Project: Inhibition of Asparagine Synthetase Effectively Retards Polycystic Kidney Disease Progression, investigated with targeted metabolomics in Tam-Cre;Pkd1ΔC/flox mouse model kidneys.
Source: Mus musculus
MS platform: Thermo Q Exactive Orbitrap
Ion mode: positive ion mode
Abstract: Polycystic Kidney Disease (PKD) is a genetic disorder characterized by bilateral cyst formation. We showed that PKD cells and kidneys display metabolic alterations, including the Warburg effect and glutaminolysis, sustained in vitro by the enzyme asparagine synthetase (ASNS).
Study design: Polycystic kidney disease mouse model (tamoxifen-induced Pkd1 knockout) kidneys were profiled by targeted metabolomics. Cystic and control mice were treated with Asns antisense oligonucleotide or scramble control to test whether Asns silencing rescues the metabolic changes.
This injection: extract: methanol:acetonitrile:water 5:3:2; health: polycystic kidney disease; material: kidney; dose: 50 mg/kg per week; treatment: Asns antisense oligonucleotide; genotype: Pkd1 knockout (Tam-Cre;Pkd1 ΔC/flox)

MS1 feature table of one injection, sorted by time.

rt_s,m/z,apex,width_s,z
134,412.327,1.1e5,2,-
134,223.064,1.0e5,2,-
134,310.235,9.9e4,1,-
134,408.332,8.5e4,2,-
134,297.082,7.8e4,1,-
134,219.095,2.9e5,2,-
134,209.154,1.1e5,4,-
134,329.230,8.1e4,1,-
134,307.188,8.0e4,2,-
134,188.093,7.5e4,2,-
134,368.300,6.8e4,2,-
135,101.035,6.8e5,4,-
135,140.118,8.9e4,2,-
135,307.248,6.7e4,1,-
135,100.510,1.0e5,5,-
135,526.293,1.4e6,2,1
135,402.358,4.9e5,3,1
135,476.373,3.4e5,2,1
135,299.258,2.9e5,1,-
135,281.248,1.9e5,1,-
135,378.243,1.8e5,8,-
135,432.764,1.3e5,3,-
135,319.227,9.2e4,1,-
135,290.610,8.9e4,2,-
135,795.574,7.8e4,7,-
136,788.523,7.0e5,7,1
136,193.122,5.0e5,2,1
136,410.732,1.8e5,8,-
136,90.008,1.2e5,4,-
136,420.764,1.0e5,13,2
136,432.258,9.0e4,2,-
136,559.393,6.9e4,1,-
136,130.533,3.5e5,7,-
136,742.537,2.2e5,4,-
136,99.014,1.9e5,2,-
136,274.184,1.4e5,2,-
136,279.159,9.3e4,1,-
136,470.384,6.7e4,2,-
136,167.070,1.5e6,2,1
136,182.009,8.4e5,1,1
136,397.724,1.6e5,13,2
136,777.562,1.5e5,5,-
136,537.380,1.0e5,2,-
136,149.060,9.9e4,1,-
136,794.568,9.7e4,53,-
136,199.169,9.1e4,2,-
136,244.227,7.5e5,1,1
136,206.096,1.6e5,1,-
136,466.329,1.4e5,5,1
136,411.234,1.1e5,5,2
136,696.801,8.2e4,1,-
136,631.895,8.1e4,1,-
136,424.363,7.5e4,2,-
136,112.520,6.7e4,7,-
137,111.020,1.4e6,22,-
137,609.379,1.6e5,1,2
137,515.366,1.4e5,2,-
137,495.831,8.8e4,2,-
137,468.390,8.8e4,5,-
137,205.159,7.8e4,3,-
137,71.060,7.1e4,3,-
137,517.844,6.8e4,1,-
137,179.093,4.9e5,9,1
137,100.063,3.5e5,4,-
137,493.353,2.5e5,2,2
137,587.366,2.2e5,1,2
137,99.055,1.4e6,2,1
137,163.098,6.6e5,9,1
137,565.353,3.7e5,1,2
137,174.128,2.6e5,110,-
137,161.082,2.3e5,4,-
137,471.340,2.3e5,2,2
137,567.831,1.8e5,1,2
137,589.844,1.2e5,1,2
137,696.467,9.5e4,2,-
137,154.098,8.6e4,7,-
137,177.077,7.5e4,4,-
137,327.214,7.2e4,5,-
137,543.340,3.7e5,2,2
137,449.327,2.9e5,2,2
137,545.818,1.9e5,2,2
137,473.818,1.5e5,1,2
137,742.537,1.4e5,6,-
137,138.066,1.3e5,4,-
137,667.116,1.2e5,2,3
137,91.054,1.2e5,3,-
137,682.126,1.2e5,2,-
137,141.085,1.1e5,5,-
137,652.441,1.0e5,2,3
137,251.128,8.3e4,1,-
137,654.093,8.2e4,2,3
138,123.079,5.9e5,4,-
138,521.327,4.7e5,1,2
138,96.068,2.1e5,4,-
138,451.805,2.0e5,1,2
138,523.805,1.9e5,1,2
138,429.792,1.3e5,2,-
138,427.314,1.3e5,2,-
138,120.056,1.0e5,4,-
138,107.061,1.0e5,5,-
